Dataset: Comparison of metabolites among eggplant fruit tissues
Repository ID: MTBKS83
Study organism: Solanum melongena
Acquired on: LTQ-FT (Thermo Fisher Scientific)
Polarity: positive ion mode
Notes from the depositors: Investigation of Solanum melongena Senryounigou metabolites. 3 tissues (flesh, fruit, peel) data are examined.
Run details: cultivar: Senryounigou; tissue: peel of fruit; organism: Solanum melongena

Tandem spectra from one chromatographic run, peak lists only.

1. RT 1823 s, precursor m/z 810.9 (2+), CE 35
large (over 50%) at m/z 736.6 680.1.
medium (10 to 50%) at m/z 1165.6 1164.6 1065.6 788.1 737.6 722.6 666.1.
small (up to 10%) at m/z 1223.6 1222.6 1221.6 1166.7 1066.6 995.7 994.5 794.1 793.1 789.0 727.8 723.6 681.5 680.9 667.0 538.4 439.3 421.4 308.3.

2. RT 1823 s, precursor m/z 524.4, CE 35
large (over 50%) at m/z 506.5.
medium (10 to 50%) at m/z 507.4 184.2.
small (up to 10%) at m/z 185.2.

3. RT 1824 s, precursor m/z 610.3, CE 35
large (over 50%) at m/z 448.3 397.2.
medium (10 to 50%) at m/z 577.3 449.3 436.3 398.3 365.3 195.1.
small (up to 10%) at m/z 593.2 592.4 591.3 578.4 450.3 437.3 434.3 413.3 404.4 399.4 395.4 380.3 369.3 368.3 366.4 348.3 236.2 224.3 196.2 174.2.

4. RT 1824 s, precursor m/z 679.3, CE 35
large (over 50%) at m/z 647.4 629.3 487.3 437.5 283.2.
medium (10 to 50%) at m/z 661.3 643.5 641.4 631.5 611.3 486.6 469.5 468.9 467.3 457.3 455.3 454.5 436.6 419.4 409.1 376.0 273.3 271.2.
small (up to 10%) at m/z 517.2 481.3 439.3 311.1 301.2.

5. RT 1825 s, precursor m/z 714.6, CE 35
large (over 50%) at m/z 696.4.
medium (10 to 50%) at m/z 534.4.
small (up to 10%) at m/z 697.5 516.5.

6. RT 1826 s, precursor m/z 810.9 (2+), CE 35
large (over 50%) at m/z 736.7 680.1.
medium (10 to 50%) at m/z 1165.6 1164.6 788.1 737.5 722.4 681.1 665.9.
small (up to 10%) at m/z 1223.6 1222.7 1221.6 1166.6 1066.7 1065.6 995.6 994.5 794.7 793.9 793.2 789.0 780.6 738.1 727.7 723.1 666.8 538.4 456.2.

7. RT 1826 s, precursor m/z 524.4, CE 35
large (over 50%) at m/z 506.4.
medium (10 to 50%) at m/z 507.5 184.1.
small (up to 10%) at m/z 185.1.

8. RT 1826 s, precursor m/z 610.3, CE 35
large (over 50%) at m/z 448.3 397.2.
medium (10 to 50%) at m/z 577.3 449.3 436.2 398.3 365.2 195.2.
small (up to 10%) at m/z 592.4 591.3 579.3 578.4 450.4 437.2 434.2 413.2 399.3 395.4 381.4 369.3 368.3 366.3 348.3 337.3 336.2 236.2 224.2 174.2.

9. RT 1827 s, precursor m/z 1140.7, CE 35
large (over 50%) at m/z 1082.7 1081.6.
medium (10 to 50%) at m/z 1122.7 1121.7 1083.6.
small (up to 10%) at m/z 1124.7 1123.8 1112.8 1111.6 1084.8 1078.1 1054.8 1053.6 1011.7 1010.8 911.7 879.7.

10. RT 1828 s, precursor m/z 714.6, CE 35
large (over 50%) at m/z 696.4.
medium (10 to 50%) at m/z 534.5.
small (up to 10%) at m/z 697.5 552.3 516.6 262.4.

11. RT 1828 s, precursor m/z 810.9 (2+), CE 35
large (over 50%) at m/z 737.1 736.4 680.2.
medium (10 to 50%) at m/z 1222.6 1221.6 1165.6 1164.6 1065.5 788.2 722.7 681.0 666.1.
small (up to 10%) at m/z 1223.6 1166.6 1066.6 995.7 994.5 793.7 793.0 789.1 738.1 727.7 723.4 681.6 671.2 666.9 538.4 308.2.

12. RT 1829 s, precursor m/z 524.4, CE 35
large (over 50%) at m/z 506.4.
medium (10 to 50%) at m/z 507.4 184.1.
small (up to 10%) at m/z 185.2.

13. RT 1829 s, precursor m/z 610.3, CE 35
large (over 50%) at m/z 448.3 397.2.
medium (10 to 50%) at m/z 577.3 449.3 436.2 398.2 365.2 195.1.
small (up to 10%) at m/z 592.5 591.3 578.3 560.4 450.3 437.3 434.4 399.3 395.4 381.3 369.4 368.2 366.4 348.4 337.3 336.3 236.3 224.2 196.2 174.2.

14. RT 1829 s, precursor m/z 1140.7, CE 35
large (over 50%) at m/z 1082.7 1081.7.
medium (10 to 50%) at m/z 1122.6 1121.7 1083.7.
small (up to 10%) at m/z 1124.8 1123.8 1112.6 1111.6 1084.7 1055.7 1054.7 1053.5 1037.6 1010.9 1010.2 879.5.

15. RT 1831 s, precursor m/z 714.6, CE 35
large (over 50%) at m/z 696.4.
medium (10 to 50%) at m/z 534.5.
small (up to 10%) at m/z 697.4 552.2 516.5.

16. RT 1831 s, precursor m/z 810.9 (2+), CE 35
large (over 50%) at m/z 736.7 680.1.
medium (10 to 50%) at m/z 1165.7 1164.6 788.2 737.5 723.1 722.4 681.1 666.6 665.9.
small (up to 10%) at m/z 1223.6 1222.6 1221.7 1181.8 1166.8 1066.5 1065.6 995.5 994.5 793.6 792.7 789.1 780.5 738.4 728.7 727.6 421.4.

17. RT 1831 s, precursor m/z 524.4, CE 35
large (over 50%) at m/z 506.4.
medium (10 to 50%) at m/z 507.4 184.2.
small (up to 10%) at m/z 258.1 185.3.

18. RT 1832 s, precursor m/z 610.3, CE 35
large (over 50%) at m/z 448.3 397.2.
medium (10 to 50%) at m/z 577.4 449.3 436.2 398.3 368.3 365.3 195.2.
small (up to 10%) at m/z 592.4 591.3 578.4 450.3 437.3 434.3 413.3 404.4 399.4 395.3 381.2 369.4 366.3 337.3 237.4 236.2 224.2 196.2 174.2.

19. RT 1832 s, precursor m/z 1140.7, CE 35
large (over 50%) at m/z 1082.6 1081.6.
medium (10 to 50%) at m/z 1123.7 1122.6 1121.7 1083.8.
small (up to 10%) at m/z 1124.7 1112.8 1111.7 1084.6 1055.7 1054.3 1053.6 1012.6 1011.6 1010.7 914.6 879.5 810.5.

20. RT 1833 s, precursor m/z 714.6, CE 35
large (over 50%) at m/z 696.4.
medium (10 to 50%) at m/z 534.4.
small (up to 10%) at m/z 697.3 551.9 516.5.

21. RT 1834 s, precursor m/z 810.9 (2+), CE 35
large (over 50%) at m/z 736.7 680.1.
medium (10 to 50%) at m/z 1165.5 1164.6 737.6 681.0 666.6 665.8.
small (up to 10%) at m/z 1222.6 1221.6 1166.7 1066.6 1065.5 995.5 994.5 794.1 793.2 788.7 787.9 780.4 728.6 727.8 723.1 722.3 671.6 538.3 456.4 308.2.

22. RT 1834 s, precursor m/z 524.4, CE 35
large (over 50%) at m/z 506.5.
medium (10 to 50%) at m/z 507.5 184.2.
small (up to 10%) at m/z 185.0.

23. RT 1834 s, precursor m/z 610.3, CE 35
large (over 50%) at m/z 448.3 397.2.
medium (10 to 50%) at m/z 577.3 449.3 436.3 398.3 365.3 195.1.
small (up to 10%) at m/z 592.3 591.5 578.3 450.2 437.2 435.6 434.2 413.4 404.4 399.4 395.3 381.3 380.4 368.4 366.3 348.4 337.3 336.3 236.3 174.1.

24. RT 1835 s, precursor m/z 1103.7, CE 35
large (over 50%) at m/z 665.4.
medium (10 to 50%) at m/z 1084.8 1083.7 1044.6 1043.5 892.4 666.4 647.4 607.3 486.4 485.4.
small (up to 10%) at m/z 1086.0 1045.4 893.4 891.5 859.4 834.6 745.4 668.4 667.5 648.4 632.4 608.5 598.5 504.3 487.5 391.4 339.3.

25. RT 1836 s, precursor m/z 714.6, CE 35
large (over 50%) at m/z 696.4.
medium (10 to 50%) at m/z 534.4.
small (up to 10%) at m/z 697.3 552.0 516.5.

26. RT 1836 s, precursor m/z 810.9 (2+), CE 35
large (over 50%) at m/z 736.6 680.2.
medium (10 to 50%) at m/z 1165.6 1164.6 788.6 737.6 722.7 681.1 666.6.
small (up to 10%) at m/z 1223.9 1222.7 1221.6 1166.7 1066.6 1065.6 994.5 794.2 793.4 787.9 780.4 728.7 727.8 723.6 682.1 665.9 658.4 657.4 308.3.

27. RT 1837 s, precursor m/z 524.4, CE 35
large (over 50%) at m/z 506.4.
medium (10 to 50%) at m/z 507.4 184.1.
small (up to 10%) at m/z 185.2.

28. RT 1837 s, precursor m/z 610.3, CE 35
large (over 50%) at m/z 448.3 397.3.
medium (10 to 50%) at m/z 577.4 449.2 436.2 398.3 368.4 365.2 195.1.
small (up to 10%) at m/z 591.4 579.4 578.4 450.3 437.4 434.3 399.4 396.4 395.3 381.3 369.4 366.3 348.4 337.2 336.2 236.2 224.3 192.1 174.2.

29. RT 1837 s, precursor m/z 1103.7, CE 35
large (over 50%) at m/z 665.4.
medium (10 to 50%) at m/z 1084.6 1083.7 1044.5 1043.5 893.4 892.4 666.4 647.4 607.4 486.4 485.4.
small (up to 10%) at m/z 1085.6 1045.6 988.8 894.5 891.5 859.3 834.5 746.3 667.4 648.4 632.4 608.5 536.4 504.2 357.2 339.2.

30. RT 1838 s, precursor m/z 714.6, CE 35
large (over 50%) at m/z 696.4.
medium (10 to 50%) at m/z 534.4.
small (up to 10%) at m/z 697.3 552.2 516.5.

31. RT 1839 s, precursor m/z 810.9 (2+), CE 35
large (over 50%) at m/z 736.6 680.1.
medium (10 to 50%) at m/z 1164.6 788.2 737.6 722.6 681.0 666.1.
small (up to 10%) at m/z 1359.9 1223.7 1222.7 1221.7 1166.7 1165.7 1066.8 1065.6 995.5 994.5 794.0 793.2 789.2 728.6 727.8 723.7 681.6 667.0 456.2 308.2.

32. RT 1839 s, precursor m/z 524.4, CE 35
large (over 50%) at m/z 506.5.
medium (10 to 50%) at m/z 507.5 184.2.
small (up to 10%) at m/z 258.1 185.3.

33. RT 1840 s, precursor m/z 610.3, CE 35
large (over 50%) at m/z 448.3 397.3.
medium (10 to 50%) at m/z 577.4 449.3 436.2 398.3 368.3 365.3 195.1.
small (up to 10%) at m/z 592.4 591.3 578.3 450.3 437.2 434.3 413.3 404.2 399.4 395.3 380.3 369.3 366.3 348.4 242.3 236.2 224.3 196.1 174.2.

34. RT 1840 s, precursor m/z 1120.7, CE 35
large (over 50%) at m/z 1102.5.
medium (10 to 50%) at m/z 1101.5 1084.4 1044.4 666.5 665.4 648.5.
small (up to 10%) at m/z 1103.2 1093.8 1088.6 1087.7 1085.0 1068.7 1051.1 1045.5 1043.3 1020.5 959.4 957.4 893.4 892.5 860.5 835.3 795.4 781.4 779.5 607.5 486.5.

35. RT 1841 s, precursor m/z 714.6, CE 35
large (over 50%) at m/z 696.4.
medium (10 to 50%) at m/z 534.5.
small (up to 10%) at m/z 697.5 552.3 516.6.

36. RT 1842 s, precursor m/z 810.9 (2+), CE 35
large (over 50%) at m/z 736.6.
medium (10 to 50%) at m/z 1165.7 1164.5 737.6 722.6 680.6 679.8 666.1.
small (up to 10%) at m/z 1223.6 1222.6 1221.6 1166.7 1136.9 1066.6 1065.5 995.5 994.5 794.1 793.2 789.6 788.7 788.0 779.4 728.7 727.8 723.6 681.5 667.2.

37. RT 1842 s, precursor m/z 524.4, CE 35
large (over 50%) at m/z 506.5.
medium (10 to 50%) at m/z 507.5 184.1.
small (up to 10%) at m/z 185.0.

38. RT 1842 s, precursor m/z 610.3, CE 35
large (over 50%) at m/z 448.3 397.3.
medium (10 to 50%) at m/z 577.3 449.3 436.3 398.3 396.6 368.3 365.3 195.2.
small (up to 10%) at m/z 593.4 591.5 579.4 578.3 450.3 437.2 434.3 413.2 399.3 395.4 380.4 366.3 348.4 336.3 236.3 224.3 192.2 174.1.

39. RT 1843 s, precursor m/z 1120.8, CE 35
large (over 50%) at m/z 1102.6 1044.4 666.4 665.4.
medium (10 to 50%) at m/z 1101.7 1084.8 1084.1 973.6 957.4 893.4 892.2 648.4 570.6.
small (up to 10%) at m/z 1103.4 1070.6 1069.0 1062.9 1045.4 1043.4 959.6 860.2 831.3 796.7 777.7 647.5 608.2 607.2 443.5.

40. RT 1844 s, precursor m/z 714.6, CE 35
large (over 50%) at m/z 696.4.
medium (10 to 50%) at m/z 534.4.
small (up to 10%) at m/z 697.2 552.0 516.6.

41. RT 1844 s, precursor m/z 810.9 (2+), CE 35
large (over 50%) at m/z 737.2 736.4 680.1.
medium (10 to 50%) at m/z 1221.6 1165.6 1164.6 1065.6 994.5 793.7 788.1 723.4 722.5 681.0 666.5.
small (up to 10%) at m/z 1222.6 1166.6 1067.6 1066.6 793.0 789.1 728.5 727.6 671.3 665.8 609.4 471.5 439.1 308.2.

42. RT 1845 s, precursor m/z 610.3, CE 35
large (over 50%) at m/z 448.3 397.2.
medium (10 to 50%) at m/z 577.3 449.3 436.3 398.3 365.3 195.1.
small (up to 10%) at m/z 593.5 592.3 591.4 578.3 450.4 437.2 434.2 413.4 399.4 395.3 381.3 369.3 368.3 366.3 353.2 348.4 336.1 236.2 192.2 174.1.

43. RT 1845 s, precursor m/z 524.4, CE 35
large (over 50%) at m/z 506.5.
medium (10 to 50%) at m/z 507.4 184.1.
small (up to 10%) at m/z 505.1 258.1 185.1.

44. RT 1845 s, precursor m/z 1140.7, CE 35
large (over 50%) at m/z 1082.7 1081.7.
medium (10 to 50%) at m/z 1123.7 1122.7 1121.7 1083.6.
small (up to 10%) at m/z 1124.7 1111.9 1084.7 1081.0 1078.8 1055.7 1054.7 1053.9 1012.8 1011.6 1010.7 914.6 880.6.

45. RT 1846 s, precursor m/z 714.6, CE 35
large (over 50%) at m/z 696.4.
medium (10 to 50%) at m/z 534.5.
small (up to 10%) at m/z 697.4 552.2 516.5.

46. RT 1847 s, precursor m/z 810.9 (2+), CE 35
large (over 50%) at m/z 736.6 680.1.
medium (10 to 50%) at m/z 1165.6 1164.6 788.1 737.6 722.7 666.1.
small (up to 10%) at m/z 1223.8 1222.7 1221.7 1166.7 1067.8 1066.7 1065.6 995.5 994.5 793.5 789.1 780.4 728.2 723.6 681.6 680.9 671.2 667.1 471.4 308.3.

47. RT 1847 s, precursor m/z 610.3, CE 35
large (over 50%) at m/z 448.3 397.3.
medium (10 to 50%) at m/z 577.4 449.3 398.3 368.4 365.3 195.2.
small (up to 10%) at m/z 592.4 591.4 578.5 450.4 437.3 436.2 435.6 434.3 413.4 399.4 395.4 381.2 380.3 369.3 366.4 336.3 236.3 224.2 192.4 174.2.

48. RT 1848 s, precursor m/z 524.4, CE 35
large (over 50%) at m/z 506.4.
medium (10 to 50%) at m/z 507.5 184.2.
small (up to 10%) at m/z 492.5 351.6 258.2 185.0.

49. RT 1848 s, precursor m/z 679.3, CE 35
large (over 50%) at m/z 647.4 487.1.
medium (10 to 50%) at m/z 629.0 469.2 455.0 451.3 437.3.
small (up to 10%) at m/z 661.5 660.7 643.4 626.1 622.5 619.3 611.4 561.5 455.7 438.3 419.2 409.2 355.1 337.1 301.1 299.2 293.2 283.3 273.3 271.2 255.0.

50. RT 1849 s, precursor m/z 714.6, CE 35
large (over 50%) at m/z 696.4.
medium (10 to 50%) at m/z 534.4.
small (up to 10%) at m/z 697.3 552.1 516.5.

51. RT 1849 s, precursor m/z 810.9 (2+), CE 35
large (over 50%) at m/z 737.2 736.4 680.1.
medium (10 to 50%) at m/z 1221.7 1165.6 1164.6 1065.6 793.3 788.2 723.1 722.5 681.1 666.1.
small (up to 10%) at m/z 1223.7 1222.7 1166.8 1066.6 995.5 994.5 794.2 789.1 728.6 727.8 671.6 667.0 471.3 421.3 308.3.
